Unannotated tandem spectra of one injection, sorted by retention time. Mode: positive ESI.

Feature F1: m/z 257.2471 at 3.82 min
over 20% at m/z 257.2434	237.0168	229.0542	221.1094	211.9829	208.1596	201.1864	173.1502	163.1521	145.0971	111.1142	103.0760	96.0863	90.9464.

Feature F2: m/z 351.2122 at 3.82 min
over 20% at m/z 351.2126	349.1922	293.1782	280.9526	272.0346	254.1545	231.1198	214.0138	205.1020	135.0824	117.0903	103.0780	82.0256.
5 to 20% at m/z 225.1031.

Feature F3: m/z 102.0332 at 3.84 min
over 20% at m/z 97.0269	88.0228	79.0180.
5 to 20% at m/z 88.1063	78.0369.

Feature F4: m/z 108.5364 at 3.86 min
over 20% at m/z 106.0315	98.0154	87.0038.

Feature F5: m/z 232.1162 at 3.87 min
over 20% at m/z 219.1217	217.1048	213.9268	197.1160	186.9409	173.0797	172.0951	168.9231	149.9380	143.0024	133.0593	131.0877	131.0513	87.0478.

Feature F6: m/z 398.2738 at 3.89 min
over 20% at m/z 398.2726	359.2433	333.0478	213.0437	197.1160	189.1189	165.0902.
5 to 20% at m/z 309.0134	303.1601	271.1634	255.0905	254.1769	207.1313	123.1191.

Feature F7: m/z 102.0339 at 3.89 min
over 20% at m/z 97.0261	88.0221	84.9598	80.0162	79.0164.
5 to 20% at m/z 100.0868.

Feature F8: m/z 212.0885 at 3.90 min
over 20% at m/z 205.0225	195.1227	195.1005	191.0841	183.1470	183.0609	181.0867	175.1456	166.9883	148.0139	139.0787	133.1065	130.0846	97.0612.

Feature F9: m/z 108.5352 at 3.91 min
over 20% at m/z 106.0212	97.9937	97.0260	96.0143	95.0952	95.0099	87.0051	78.0019.

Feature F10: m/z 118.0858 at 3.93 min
over 20% at m/z 118.0861.
5 to 20% at m/z 94.0146.

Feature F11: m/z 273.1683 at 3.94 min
over 20% at m/z 273.1721	254.2054	244.9631	234.0181	226.1871	210.9655	193.1423	189.1107	173.0927	171.1030	162.0267	125.0967	85.1057	84.0891.

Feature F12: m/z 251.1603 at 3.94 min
over 20% at m/z 251.1612	216.9876	191.0703	181.0599	169.9892	123.1124.
5 to 20% at m/z 249.1406	249.1187	235.1507	235.1141	211.0117	198.9287	172.0821	98.9920.

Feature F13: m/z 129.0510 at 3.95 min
over 20% at m/z 129.0494	113.0631	111.9645	88.0801.

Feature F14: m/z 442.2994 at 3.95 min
over 20% at m/z 442.2993	147.1005	103.0748.
5 to 20% at m/z 420.9596	375.2076	373.1235	330.0939	323.2280	227.0250	156.0404	133.0822	129.0495	104.0896	99.0770.

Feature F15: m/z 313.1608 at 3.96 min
over 20% at m/z 313.1600	311.2503	311.1451	292.8788	261.1489	252.0610	239.0596	212.1990	205.1192	173.1163	152.1097	149.0532	127.0743	100.0331.

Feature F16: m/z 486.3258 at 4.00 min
over 20% at m/z 486.3260	103.0725.
5 to 20% at m/z 484.1961	434.0711	427.2683	404.1195	374.3610	307.1710	269.0854	227.1718	156.1150	148.1009	147.1042	140.0674.

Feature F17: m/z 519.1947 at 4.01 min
over 20% at m/z 519.1951	507.4870.
5 to 20% at m/z 517.2944	498.4983	471.2873	437.2245	400.6781	392.1252	361.2316	353.0607	283.1395	216.1685	181.0920	172.0951.

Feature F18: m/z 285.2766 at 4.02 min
over 20% at m/z 285.2758	268.1470	255.1063	227.1329	221.1539	215.2108	202.0474	147.1131	101.0577	97.1004	95.0816	80.9453.
5 to 20% at m/z 262.9994	176.9349.

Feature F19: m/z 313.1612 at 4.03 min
over 20% at m/z 313.1600	212.1998.
5 to 20% at m/z 277.2070	275.1686	269.9504	264.8016	239.1244	229.1227	227.1121	175.0442	167.0681	158.1210	155.1405	143.1095.

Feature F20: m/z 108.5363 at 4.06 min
over 20% at m/z 98.0351	98.0154	91.0223	87.0041.
5 to 20% at m/z 87.0645.

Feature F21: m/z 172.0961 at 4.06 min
over 20% at m/z 172.0925	169.9504	167.9530	159.0722	157.1425	153.0871	148.9768	144.1194	141.9634	134.9624	125.0945	107.0842	99.0432	86.0620.

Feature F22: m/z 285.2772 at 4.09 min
over 20% at m/z 285.2734	269.2418	267.0283	263.0767	250.1488	240.0872	221.0710	203.9790	185.1539	133.0638	131.9517	125.0944	111.1226	99.0454.

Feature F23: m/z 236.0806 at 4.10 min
over 20% at m/z 236.0806	167.0372	155.0657	141.0219.
5 to 20% at m/z 214.0846	209.8928	170.0515	163.0358	151.9088	145.0206	137.0373	101.9489	100.9918	98.0941.

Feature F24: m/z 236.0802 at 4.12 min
over 20% at m/z 236.0832	199.9564	195.1062	170.0697	167.0021	166.0573	164.0397	155.0699	143.0024	133.0479	115.0397	105.0350	99.0435	97.0985.

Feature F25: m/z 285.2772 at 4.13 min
over 20% at m/z 285.2810	278.1610	273.1016	266.0128	213.1396	207.0657	194.0608	192.0472	171.1369	167.0655	159.1400	125.0946	123.1147	119.0853.

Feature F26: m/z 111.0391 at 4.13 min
over 20% at m/z 102.0313	99.0109	97.0241	92.0284	88.0248	87.0027	74.9769.

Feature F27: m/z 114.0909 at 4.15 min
over 20% at m/z 114.0915.
5 to 20% at m/z 96.0786.

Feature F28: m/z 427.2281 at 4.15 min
over 20% at m/z 427.2293	397.1367	390.2578	367.1041	365.1338	337.1709	311.1453	269.9144	264.8791	261.1426	235.0624	211.0955	180.0796	123.1213.

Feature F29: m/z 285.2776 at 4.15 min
over 20% at m/z 285.2765	268.1602	267.2039	266.9441	262.0107	252.1305	229.0003	203.1397	201.1809	186.9953	163.0354	137.0978	137.0629	99.0870.

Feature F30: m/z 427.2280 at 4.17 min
over 20% at m/z 427.2289	323.1852	95.0467.
5 to 20% at m/z 425.2983	350.1161	277.1075	268.7888	239.1212	211.1013	209.1245	204.0331	133.0937	109.1014	96.0494.

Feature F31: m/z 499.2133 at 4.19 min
over 20% at m/z 499.2127.
5 to 20% at m/z 485.2468	475.2749	428.7162	424.8723	413.2017	410.2772	298.2068	274.1571	241.0649	219.1807	210.1089	179.1073	137.0545.

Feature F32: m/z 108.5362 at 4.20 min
over 20% at m/z 99.0138	98.0135	97.0299.

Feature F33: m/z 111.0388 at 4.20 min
over 20% at m/z 97.1161	97.0299	88.0234	82.0527.
5 to 20% at m/z 100.9319.

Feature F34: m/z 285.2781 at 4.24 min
over 20% at m/z 285.2781	249.2256	245.0723	240.0616	234.9529	224.1143	224.0905	210.1984	210.1350	201.1782	149.1335	110.1087	99.1187	85.0984.

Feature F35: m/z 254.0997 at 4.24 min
over 20% at m/z 254.0991	239.1490	237.1152	235.9931	234.9589	219.2043	211.1043	191.1035	172.0969	163.0686	161.0895	152.8267	115.0717	109.0620.

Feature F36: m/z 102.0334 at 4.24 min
over 20% at m/z 102.0313	100.0312	97.0286	88.0227	86.0584	84.9590	79.0186.
5 to 20% at m/z 92.0646.

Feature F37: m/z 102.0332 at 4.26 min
over 20% at m/z 97.0280	91.0280	88.0225	84.9594	79.0171.
5 to 20% at m/z 100.0113	79.9220.

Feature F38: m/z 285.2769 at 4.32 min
over 20% at m/z 285.2769	272.9833	264.8954	241.1575	239.1458	204.1241	204.0872	187.1694	101.0597	98.1001	95.0855.
5 to 20% at m/z 245.7729	244.8171	243.9687.

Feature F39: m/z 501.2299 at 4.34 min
over 20% at m/z 501.2292.
5 to 20% at m/z 481.2921	438.9976	394.1635	380.0989	341.0515	285.1168	265.0768	256.1778	211.1361	202.1127	173.0930	109.0724	101.0618.

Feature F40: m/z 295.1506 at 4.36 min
over 20% at m/z 295.1499	288.1458	226.1247	192.0611	149.1651	111.0788.
5 to 20% at m/z 226.9684	224.9753	219.1485	153.0922.

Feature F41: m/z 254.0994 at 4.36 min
over 20% at m/z 254.0998	239.1444	219.1337	209.1075	172.0966	87.0460.
5 to 20% at m/z 237.8964	217.9436	213.0034	195.1091	193.9972.

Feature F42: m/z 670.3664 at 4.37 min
over 20% at m/z 670.3630	667.3483	544.2708	544.1734	535.9779	524.1971	465.8359	440.1521	423.0920	399.1838	389.1985	368.0687	247.8750	181.1217.

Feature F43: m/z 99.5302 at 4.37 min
over 20% at m/z 97.0271	91.1267	91.0242	88.0269.
5 to 20% at m/z 88.0784.

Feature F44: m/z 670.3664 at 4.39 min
over 20% at m/z 670.3760	597.1704	508.1550	498.1623	459.9762	398.9851	343.1656	335.1882	309.2023	251.1247	227.0612	211.0985	168.1000	131.0696.

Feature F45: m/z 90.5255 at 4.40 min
over 20% at m/z 88.0254	79.5209	79.0182.
5 to 20% at m/z 79.1755	79.0960.

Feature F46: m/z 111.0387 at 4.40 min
over 20% at m/z 109.1014	109.0391	106.0325	100.0351	99.0599	99.0112	98.9301	97.0295	96.0077	91.0261	88.0226	87.0033.

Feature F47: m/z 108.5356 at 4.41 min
over 20% at m/z 99.9576	98.0162	96.1098	96.0533	90.9464	87.0042.

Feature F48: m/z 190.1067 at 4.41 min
over 20% at m/z 190.1059	187.8662	173.0248	172.9960	167.9608	150.0208	149.9516	137.0326	130.0856	121.9594	105.9619	99.0810	97.0260.
5 to 20% at m/z 188.0352.

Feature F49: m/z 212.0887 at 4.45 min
over 20% at m/z 212.0856	195.1284	194.1716	193.9251	189.0425	176.9351	175.0345	169.9583	151.9775	134.9648	130.0847	116.9946	111.0787	86.0971.

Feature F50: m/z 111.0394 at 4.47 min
over 20% at m/z 109.0329	99.8623	99.0099	98.0607	97.0241	97.0084	96.0105	87.0043	77.9966.
5 to 20% at m/z 99.9119.

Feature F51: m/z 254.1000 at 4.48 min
over 20% at m/z 254.0986	239.1705	213.0119	212.9684	206.1142	189.0425	181.0895	174.1065	172.0992	139.1127	138.0632	111.0787	109.1056	107.0843.

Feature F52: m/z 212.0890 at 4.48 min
over 20% at m/z 212.0857	202.0052	195.1423	194.0414	193.0858	191.0155	172.1787	169.0653	135.1173	130.0876	125.9632	109.0610.
5 to 20% at m/z 133.1190.

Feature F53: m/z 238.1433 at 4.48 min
over 20% at m/z 238.1433	231.9186	224.0666	223.2134	215.0332	201.1105	197.0352	179.1446	178.1175	172.0977	171.0641	167.0424	158.0759	130.9990.

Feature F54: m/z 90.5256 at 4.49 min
over 20% at m/z 88.0207	79.0182.

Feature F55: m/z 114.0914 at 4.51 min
over 20% at m/z 114.0911.
5 to 20% at m/z 114.0538	113.9634	113.0649.

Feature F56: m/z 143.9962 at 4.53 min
over 20% at m/z 143.9954	133.0548	126.9759	125.9926	125.9883	121.9610	115.0376	103.9572	84.9585.
5 to 20% at m/z 120.0221.

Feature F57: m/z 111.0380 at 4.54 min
over 20% at m/z 99.0139	98.9900	98.0311	97.0270	96.0084	91.0298	88.0215	87.0162	87.0025	79.0157.
5 to 20% at m/z 109.0494	94.9150.

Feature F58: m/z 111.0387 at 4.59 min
over 20% at m/z 111.0389	99.0134	97.0256	89.0249	88.0215	87.0015	79.0576	79.0236.
5 to 20% at m/z 100.0968	92.0436.

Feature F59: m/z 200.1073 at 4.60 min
over 20% at m/z 200.1048	183.1561	182.9616	169.9946	169.0499	159.9624	158.9584	128.9503	116.9667.
5 to 20% at m/z 195.9874	183.0960	177.9811	176.9782	137.1375.

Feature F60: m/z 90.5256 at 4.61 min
over 20% at m/z 88.0218	79.0147.
5 to 20% at m/z 88.2389.

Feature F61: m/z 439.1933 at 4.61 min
over 20% at m/z 439.1964.
5 to 20% at m/z 360.0956	360.0051	341.2350	314.0521	282.7786	267.0287	260.8570	241.2286	211.1130	195.1340	188.1498	177.0594	93.0707.

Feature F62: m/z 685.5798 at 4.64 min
over 20% at m/z 343.2952	240.2324.
5 to 20% at m/z 685.5843	471.1498	433.8481	366.2786	365.2785	344.2982	305.7446	279.0670	242.2331	241.2343	240.2971	153.0578.

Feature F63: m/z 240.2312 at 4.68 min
over 20% at m/z 240.2310.
5 to 20% at m/z 231.0868	221.0033	219.1983	200.1278	186.2214	180.1064	172.0926	159.9686	159.0547	109.0973	99.0949	95.0855	80.9829.

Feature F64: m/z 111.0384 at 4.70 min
over 20% at m/z 104.8843	100.9938	99.0181	98.9584	88.0236	87.0042.

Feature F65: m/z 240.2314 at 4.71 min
over 20% at m/z 240.2333	223.0798	216.1160	166.9756	139.1210	139.0694	138.9686	133.0938	87.0460.
5 to 20% at m/z 216.9643.
up to 5% at m/z 141.8992.

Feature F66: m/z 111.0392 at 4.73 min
over 20% at m/z 99.0090	97.0265	90.0180	88.0186	82.0076	79.0164	77.9966.
5 to 20% at m/z 102.0674.

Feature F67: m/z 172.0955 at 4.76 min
over 20% at m/z 172.0923	155.0315	153.1265	152.9495	149.9770	149.9599	148.9756	137.9581	136.9377	130.9667	129.0112	120.9626	114.0907	112.9523.

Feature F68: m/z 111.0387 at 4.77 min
over 20% at m/z 99.0145	97.0260	89.0193	88.0231.

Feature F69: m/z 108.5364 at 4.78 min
over 20% at m/z 98.5120	98.0140	97.5142	97.0280	87.0051.
5 to 20% at m/z 99.6756	99.3741.

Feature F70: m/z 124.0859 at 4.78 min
over 20% at m/z 124.0867	120.4231	90.5298	81.5187.

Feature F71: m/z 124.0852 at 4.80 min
over 20% at m/z 124.0864	111.0389	109.0371	107.0020	100.0352.

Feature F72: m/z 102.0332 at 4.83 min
over 20% at m/z 90.9996	88.0229	79.0183.
5 to 20% at m/z 98.9130	97.0279	91.0262	88.0952	81.0689.

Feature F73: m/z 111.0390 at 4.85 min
over 20% at m/z 100.0312	99.0138	97.0241.

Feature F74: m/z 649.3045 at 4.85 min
over 20% at m/z 649.3076	261.1320	217.1063	173.0797	155.0713	111.0452.
5 to 20% at m/z 595.3210	593.0291	590.9251	558.1787	446.2327	184.9784	156.0762	124.0894.

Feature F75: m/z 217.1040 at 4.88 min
over 20% at m/z 217.1050	148.9927	123.0155.
5 to 20% at m/z 203.1285	202.1465	199.1280	198.9569	190.9579	173.0825	141.9655	111.0431.

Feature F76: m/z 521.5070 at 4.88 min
over 20% at m/z 509.4958	507.4991	501.8874	501.4867	499.0146	498.6061	498.4951	388.1637	375.2504	371.1298	343.1435	288.0310	266.9572	255.1637.

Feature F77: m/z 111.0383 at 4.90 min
over 20% at m/z 99.5288	99.4277	98.5101	97.0293	88.0206	87.6963	78.3746.
5 to 20% at m/z 109.5130.

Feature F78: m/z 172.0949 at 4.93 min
over 20% at m/z 149.9381	148.9782	131.9336	130.9649	130.0021	125.9654	123.9035	89.9407.

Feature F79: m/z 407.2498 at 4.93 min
over 20% at m/z 407.2513	405.2234	379.1847	346.2141	317.9995	317.2059	266.0809	251.1878	238.1018	232.8156	224.1857	212.0933	192.1024	143.0999.

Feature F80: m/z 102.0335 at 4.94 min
over 20% at m/z 97.0437	97.0265	88.0232	79.0182.
5 to 20% at m/z 93.0189	89.9294.

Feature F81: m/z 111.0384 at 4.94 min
over 20% at m/z 102.0333	99.0094	88.0211	79.0182.
5 to 20% at m/z 96.0280	91.0413	88.0821.

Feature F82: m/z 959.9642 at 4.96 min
over 20% at m/z 959.9592	905.5333	813.3247	645.3678	549.1557	505.8454	495.1011	469.2788	464.9395	398.0922	395.2021	377.2362	336.9813	164.9882.

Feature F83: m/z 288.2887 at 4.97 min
over 20% at m/z 288.2895	230.2497.
5 to 20% at m/z 270.2747	269.2193	261.0207	260.0453	259.1133	253.1734	248.0032	244.2701	233.0583	216.0722	146.9879	130.0815.

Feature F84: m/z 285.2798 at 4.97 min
over 20% at m/z 285.2801	269.2063	268.3036	267.1954	249.0907	229.1870	227.1810	192.1960	182.0995	173.0537	165.1287	157.0529	117.0893	83.0841.

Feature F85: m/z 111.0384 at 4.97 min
over 20% at m/z 109.1139	109.0371	100.0093	99.1266	99.0297	99.0119	97.0252	96.9986	88.0263	87.0017	79.0163.
5 to 20% at m/z 101.0118.

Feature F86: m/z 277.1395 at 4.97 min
over 20% at m/z 277.1420	273.0721	258.9917	246.1253	243.0970	237.0937	232.1094	218.1079	197.1915	173.1112	149.0218	112.9956	105.0696	79.0536.

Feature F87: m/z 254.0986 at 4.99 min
over 20% at m/z 254.0960	242.2146	227.1280	217.0787	211.0437	205.9859	195.9652	173.0982	172.0953	134.9949	119.0832	93.0649.
5 to 20% at m/z 236.0237	196.0960.

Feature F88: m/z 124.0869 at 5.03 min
over 20% at m/z 124.0853	121.0326	105.9333	100.0332	83.0606	81.0706.

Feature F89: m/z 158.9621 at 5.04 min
over 20% at m/z 141.9584	137.0141	133.9598	129.9795	128.9525	125.1146	90.9711	88.9668.

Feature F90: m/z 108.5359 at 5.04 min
over 20% at m/z 98.0292	97.0261	88.0224	87.0015.

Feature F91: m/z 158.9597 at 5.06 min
over 20% at m/z 152.0216	141.0975	128.9525	102.0996.
5 to 20% at m/z 86.0989.

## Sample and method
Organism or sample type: Homo sapiens
Instrument: maXis
Run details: time: week 0; clinical group: healthy; treatment: personal products before study; method: C18 positive ESI, maXis Q-TOF; material: skin swab, Face
Study: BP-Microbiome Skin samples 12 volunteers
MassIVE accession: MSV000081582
